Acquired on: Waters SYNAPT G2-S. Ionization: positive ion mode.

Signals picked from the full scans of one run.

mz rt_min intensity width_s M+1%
393.217 0.13 1.4e2 8 -
153.958 0.16 1.3e2 8 -
160.915 0.16 1.1e2 9 -
216.100 0.19 1.2e2 6 -
168.955 0.19 1.1e2 16 -
154.985 0.21 1.4e2 9 -
269.915 0.21 1.4e2 10 -
224.927 0.21 1.3e2 7 -
318.866 0.21 1.1e2 7 -
280.870 0.24 2.4e2 26 -
269.917 0.24 1.7e2 30 -
206.948 0.24 1.6e2 9 -
157.963 0.24 1.3e2 21 -
223.908 0.26 2.0e2 10 -
106.992 0.28 1.5e2 10 -
256.900 0.28 1.2e2 19 -
214.012 0.28 1.1e2 6 -
176.971 0.28 1.1e2 12 -
261.906 0.28 1.1e2 15 -
228.233 0.29 2.5e2 11 -
235.873 0.31 1.2e2 6 -
106.992 0.34 1.5e2 10 -
281.004 0.34 1.1e2 5 -
178.910 0.36 1.6e2 9 -
230.957 0.37 2.0e2 6 -
275.887 0.37 1.6e2 13 -
272.927 0.37 1.2e2 9 -
262.863 0.37 1.2e2 7 -
175.131 0.37 1.1e2 9 -
318.052 0.37 1.1e2 9 -
260.890 0.37 1.1e2 21 -
187.923 0.39 2.0e2 10 -
210.947 0.39 1.5e2 10 -
212.919 0.39 1.5e2 23 -
159.946 0.39 1.2e2 8 -
172.954 0.41 2.0e2 22 -
131.083 0.41 1.6e2 8 -
172.977 0.41 1.3e2 16 -
240.882 0.41 1.3e2 12 -
197.988 0.41 1.2e2 5 -
183.934 0.41 1.1e2 10 -
259.960 0.42 1.4e2 10 -
226.923 0.42 1.1e2 16 -
177.957 0.44 1.8e2 26 -
144.992 0.44 1.2e2 8 -
304.900 0.44 1.1e2 10 -
216.099 0.46 1.4e2 28 -
296.903 0.46 1.2e2 10 -
430.242 0.46 1.1e2 16 -
168.956 0.49 1.9e2 10 -
163.002 0.49 1.5e2 19 -
212.018 0.49 1.5e2 12 -
156.077 0.49 1.3e2 14 -
220.179 0.49 1.1e2 9 -
279.866 0.49 1.1e2 6 -
191.143 0.50 1.4e2 24 -
112.970 0.50 1.3e2 10 -
272.873 0.50 1.2e2 16 -
195.121 0.50 1.1e2 7 -
194.937 0.52 1.4e2 20 -
227.940 0.52 1.3e2 38 -
267.900 0.54 1.8e2 14 -
256.898 0.54 1.6e2 27 -
223.907 0.54 1.5e2 28 -
318.867 0.54 1.4e2 5 -
138.971 0.55 1.6e2 21 -
217.861 0.57 4.2e2 7 -
154.990 0.57 4.0e2 8 -
145.990 0.57 3.7e2 9 -
185.894 0.57 3.3e2 8 -
196.920 0.57 3.0e2 9 -
161.970 0.57 2.7e2 7 -
235.870 0.57 2.6e2 8 -
277.862 0.57 2.5e2 5 -
295.840 0.57 2.4e2 7 -
208.912 0.57 2.3e2 9 -
232.895 0.57 2.3e2 4 -
291.865 0.57 2.2e2 15 -
222.864 0.57 2.2e2 5 -
311.167 0.57 2.0e2 9 -
249.908 0.57 2.0e2 8 -
313.848 0.57 1.9e2 6 -
195.931 0.57 1.8e2 15 -
242.885 0.57 1.7e2 22 -
106.943 0.57 1.4e2 6 -
293.861 0.57 1.2e2 5 -
102.949 0.57 1.1e2 12 -
159.969 0.59 3.2e3 6 -
116.972 0.59 2.8e3 5 -
218.868 0.59 2.5e3 5 11
230.890 0.59 2.5e3 6 -
264.872 0.59 1.9e3 5 -
287.889 0.59 1.3e3 6 22
258.887 0.59 1.3e3 6 -
244.868 0.59 1.2e3 5 -
318.793 0.59 1.2e3 5 -
248.863 0.59 1.2e3 5 -
213.888 0.59 1.1e3 6 -
259.893 0.59 1.0e3 7 -
118.968 0.59 1.0e3 5 -
219.935 0.59 9.5e2 8 -
260.890 0.59 9.1e2 5 -
111.968 0.59 8.8e2 7 -
100.957 0.59 8.7e2 5 -
231.897 0.59 8.6e2 6 -
296.845 0.59 8.4e2 6 -
236.878 0.59 8.3e2 5 -
245.865 0.59 7.9e2 5 -
172.862 0.59 7.3e2 5 -
160.964 0.59 6.8e2 5 -
127.979 0.59 6.1e2 6 -
248.900 0.59 6.0e2 6 -
139.964 0.59 5.4e2 5 -
114.958 0.59 5.3e2 7 -
278.834 0.59 5.0e2 5 -
247.943 0.59 5.0e2 6 -
276.897 0.59 4.9e2 6 -
256.854 0.59 4.8e2 4 -
352.193 0.59 4.8e2 7 -
293.845 0.59 4.5e2 7 -
206.917 0.59 4.3e2 7 -
149.953 0.59 4.3e2 7 -
306.896 0.59 4.1e2 5 -
302.819 0.59 4.0e2 6 -
263.871 0.59 3.9e2 8 -
190.873 0.59 3.8e2 5 -
363.789 0.59 3.8e2 5 -
282.883 0.59 3.7e2 5 -
117.959 0.59 3.6e2 5 -
280.872 0.59 3.6e2 16 -
129.979 0.59 3.6e2 8 -
250.859 0.59 3.4e2 7 -
126.968 0.59 3.4e2 6 -
151.950 0.59 3.3e2 5 -
314.855 0.59 3.2e2 6 -
334.873 0.59 3.2e2 9 -
393.220 0.59 3.2e2 6 -
201.865 0.59 3.2e2 7 -
262.877 0.59 3.2e2 6 -
203.904 0.59 3.0e2 8 -
254.889 0.59 3.0e2 6 -
157.973 0.59 2.8e2 6 -
143.981 0.59 2.8e2 4 -
148.962 0.59 2.7e2 8 -
132.974 0.59 2.7e2 7 -
272.866 0.59 2.6e2 5 -
286.893 0.59 2.6e2 7 -
305.897 0.59 2.5e2 7 -
234.883 0.59 2.5e2 6 -
337.870 0.59 2.5e2 6 -
256.892 0.59 2.5e2 7 -
258.854 0.59 2.3e2 5 -
120.965 0.59 2.3e2 5 -
257.896 0.59 2.3e2 6 -
158.974 0.59 2.2e2 10 -
182.985 0.59 2.2e2 13 -
257.853 0.59 2.2e2 7 -
238.883 0.59 2.2e2 16 -
178.909 0.59 2.1e2 11 -
125.972 0.59 2.1e2 7 -
380.225 0.59 2.1e2 7 -
275.889 0.59 2.0e2 51 -
311.856 0.59 2.0e2 9 -
232.926 0.59 2.0e2 10 -
240.892 0.59 1.9e2 5 -
285.878 0.59 1.9e2 14 -
153.949 0.59 1.8e2 6 -
228.895 0.59 1.7e2 13 -
167.964 0.59 1.7e2 7 -
186.900 0.59 1.6e2 8 -
319.862 0.59 1.6e2 12 -
254.870 0.59 1.5e2 21 -
226.896 0.59 1.5e2 8 -
295.868 0.59 1.4e2 10 -
125.963 0.59 1.4e2 29 -
189.943 0.59 1.4e2 18 -
334.834 0.59 1.3e2 25 -
294.862 0.59 1.3e2 6 -
253.881 0.59 1.3e2 13 -
115.980 0.59 1.2e2 9 -
226.876 0.59 1.2e2 23 -
249.940 0.59 1.2e2 30 -
226.924 0.59 1.2e2 7 -
197.890 0.59 1.1e2 6 -
370.202 0.59 1.1e2 10 -
103.956 0.59 1.1e2 7 -
281.916 0.59 1.1e2 9 -
217.940 0.59 1.1e2 18 -
105.963 0.60 4.2e2 5 -
231.900 0.60 3.8e2 13 -
295.882 0.60 3.2e2 7 -
192.943 0.60 2.8e2 8 -
224.928 0.60 2.5e2 12 -
108.959 0.60 2.4e2 8 -
298.879 0.60 2.4e2 8 -
272.878 0.60 2.1e2 16 -
262.864 0.60 2.0e2 8 -
336.864 0.60 1.9e2 32 -
295.895 0.60 1.9e2 16 -
118.943 0.60 1.7e2 15 -
237.944 0.60 1.6e2 11 -
239.890 0.60 1.6e2 18 -
290.074 0.60 1.5e2 6 -
186.923 0.60 1.5e2 24 -
274.880 0.60 1.3e2 13 -
236.847 0.60 1.2e2 17 -
304.893 0.63 2.7e2 8 -
240.883 0.63 2.2e2 6 -
220.935 0.63 2.1e2 12 -
313.906 0.63 2.1e2 22 -
159.946 0.63 1.6e2 9 -
281.894 0.63 1.3e2 7 -
257.147 0.65 6.0e2 7 -
226.952 0.65 5.6e2 5 -
158.963 0.65 4.1e2 6 -
234.933 0.65 2.7e2 7 -
172.094 0.65 2.6e2 4 -
164.920 0.65 1.6e2 10 -
236.908 0.65 1.3e2 10 -
164.129 0.67 7.4e2 6 -
156.981 0.67 1.9e2 9 -
309.204 0.67 1.7e2 17 -
203.053 0.67 1.2e2 26 -
259.871 0.68 2.1e2 20 -
165.983 0.68 2.1e2 11 -
203.940 0.68 1.8e2 15 -
170.914 0.68 1.7e2 13 -
160.917 0.68 1.5e2 19 -
183.934 0.68 1.3e2 16 -
237.908 0.70 2.0e2 9 -
252.145 0.70 2.0e2 5 -
193.907 0.70 1.3e2 63 -
183.963 0.70 1.1e2 6 -
309.201 0.72 1.9e2 11 -
280.869 0.72 1.9e2 13 -
153.003 0.72 1.4e2 7 -
300.875 0.73 1.9e2 16 -
184.885 0.73 1.8e2 11 -
279.865 0.73 1.2e2 5 -
132.973 0.73 1.1e2 9 -
234.950 0.75 2.1e2 10 -
142.966 0.75 1.8e2 11 -
218.936 0.75 1.1e2 14 -
114.968 0.78 2.4e2 8 -
154.932 0.78 2.3e2 10 -
232.910 0.78 1.7e2 57 -
134.039 0.78 1.5e2 53 -
225.131 0.78 1.5e2 7 -
267.903 0.80 1.3e2 24 -
149.941 0.81 1.4e3 5 -
133.928 0.81 1.3e3 4 -
151.938 0.81 5.6e2 4 -
172.957 0.81 4.9e2 4 -
277.860 0.81 4.2e2 4 -
259.964 0.81 2.6e2 7 -
295.196 0.81 1.8e2 12 -
129.934 0.81 1.6e2 4 -
242.924 0.81 1.4e2 10 -
279.861 0.81 1.3e2 5 -
198.986 0.81 1.2e2 6 -
244.919 0.81 1.1e2 13 -
180.948 0.83 2.7e2 12 -
208.956 0.83 1.5e2 11 -
220.864 0.83 1.3e2 13 -
153.003 0.83 1.2e2 15 -
305.856 0.83 1.1e2 9 -
293.848 0.85 1.4e2 13 -
210.950 0.85 1.4e2 39 -
184.957 0.85 1.3e2 22 -
112.970 0.86 1.9e2 8 -
191.916 0.86 1.4e2 8 -
327.852 0.86 1.4e2 7 -
227.937 0.86 1.2e2 18 -
206.928 0.86 1.1e2 21 -
309.936 0.88 2.1e2 19 -
391.286 0.88 1.6e2 46 -
156.890 0.88 1.4e2 28 -
237.938 0.88 1.3e2 13 -
171.978 0.88 1.2e2 29 -
102.948 0.88 1.1e2 18 -
187.924 0.88 1.1e2 26 -
236.880 0.90 1.8e2 12 -
313.849 0.90 1.5e2 11 -
120.011 0.93 4.1e2 17 -
142.965 0.93 1.8e2 7 -
132.976 0.93 1.4e2 17 -
281.050 0.93 1.3e2 19 -
172.977 0.93 1.2e2 20 -
243.881 0.93 1.1e2 34 -
235.169 0.94 2.2e2 45 -
231.898 0.94 1.9e2 8 -
189.961 0.94 1.4e2 35 -
175.132 0.94 1.4e2 8 -
232.930 0.94 1.3e2 9 -
184.993 0.94 1.2e2 10 -
226.875 0.94 1.2e2 18 -
291.865 0.94 1.1e2 13 -
244.867 0.94 1.1e2 20 -
186.966 0.96 1.9e2 24 -
198.984 0.96 1.6e2 14 -
143.039 0.96 1.4e2 29 -
293.108 0.96 1.4e2 30 -
226.926 0.96 1.4e2 18 -
150.027 0.96 1.4e2 11 -
102.971 0.96 1.1e2 13 -
196.002 0.96 1.1e2 16 -
309.937 0.98 3.1e2 13 -
225.913 0.98 1.4e2 17 -
154.969 0.98 1.3e2 15 -
274.881 0.98 1.2e2 8 -
295.839 0.98 1.2e2 14 -
303.884 0.98 1.1e2 10 -
279.864 0.99 1.5e2 39 -
336.865 0.99 1.4e2 8 -
172.980 0.99 1.2e2 11 -
189.937 0.99 1.2e2 18 -
172.986 0.99 1.2e2 13 -
189.946 0.99 1.1e2 11 -
259.894 1.01 2.0e2 37 -
195.958 1.01 1.8e2 98 -
195.932 1.01 1.8e2 8 -
310.874 1.01 1.3e2 9 -
259.854 1.01 1.2e2 34 -
108.959 1.03 1.7e2 53 -
276.898 1.03 1.5e2 5 -
265.902 1.03 1.4e2 9 -
159.012 1.03 1.2e2 18 -
191.918 1.04 2.1e2 20 -
247.942 1.04 2.0e2 27 -
231.900 1.04 2.0e2 22 -
247.894 1.04 1.6e2 32 -
210.904 1.04 1.2e2 19 -
190.996 1.04 1.2e2 7 -
248.968 1.07 2.0e2 8 -
212.017 1.07 1.7e2 15 -
391.283 1.07 1.7e2 105 -
272.881 1.07 1.6e2 27 -
232.946 1.07 1.2e2 5 -
234.865 1.07 1.1e2 10 -
154.933 1.09 2.6e2 16 -
190.945 1.09 2.2e2 108 -
210.950 1.09 1.8e2 6 -
282.221 1.09 1.6e2 16 -
194.942 1.09 1.2e2 13 -
293.844 1.11 1.5e2 17 -
153.958 1.11 1.4e2 40 -
220.869 1.11 1.4e2 13 -
131.084 1.11 1.3e2 23 -
197.988 1.12 1.2e2 21 -
158.975 1.14 2.5e2 3 -
286.892 1.14 1.4e2 4 -
240.892 1.14 1.2e2 9 -
218.867 1.16 2.7e2 32 -
170.963 1.16 2.5e2 78 -
296.846 1.16 1.8e2 19 -
311.167 1.16 1.4e2 8 -
222.960 1.17 2.2e2 75 -
132.970 1.17 1.3e2 21 -
172.943 1.17 1.3e2 13 -
213.966 1.17 1.1e2 11 -
181.931 1.17 1.1e2 12 -
295.194 1.19 1.8e2 39 -
293.845 1.19 1.6e2 11 -
232.924 1.19 1.6e2 14 -
239.237 1.19 1.3e2 37 -
237.908 1.19 1.2e2 36 -
234.934 1.22 2.3e2 35 -
175.970 1.22 1.8e2 34 -
199.996 1.22 1.6e2 35 -
182.987 1.22 1.6e2 11 -
286.920 1.22 1.6e2 83 -
284.893 1.22 1.5e2 50 -
125.986 1.22 1.5e2 72 -
218.931 1.22 1.4e2 6 -
370.201 1.22 1.2e2 8 -
334.830 1.24 1.5e2 23 -
300.875 1.24 1.4e2 9 -
186.936 1.24 1.4e2 38 -
225.130 1.24 1.2e2 16 -
290.892 1.24 1.1e2 10 -
296.907 1.25 1.7e2 11 -
168.013 1.25 1.6e2 29 -
154.982 1.25 1.1e2 9 -
264.872 1.27 2.1e2 27 -
209.929 1.27 1.9e2 13 -
318.051 1.27 1.8e2 15 -
276.899 1.27 1.4e2 10 -
140.981 1.27 1.2e2 11 -
313.844 1.27 1.1e2 15 -
579.166 1.27 1.1e2 7 -
227.937 1.27 1.1e2 5 -
160.968 1.29 1.3e2 4 -
212.017 1.29 1.2e2 12 -
139.982 1.30 3.6e2 12 -
164.128 1.30 3.5e2 10 -
154.967 1.30 1.7e2 17 -
194.938 1.30 1.6e2 13 -
208.956 1.30 1.4e2 13 -
168.954 1.30 1.3e2 13 -
270.915 1.30 1.2e2 10 -
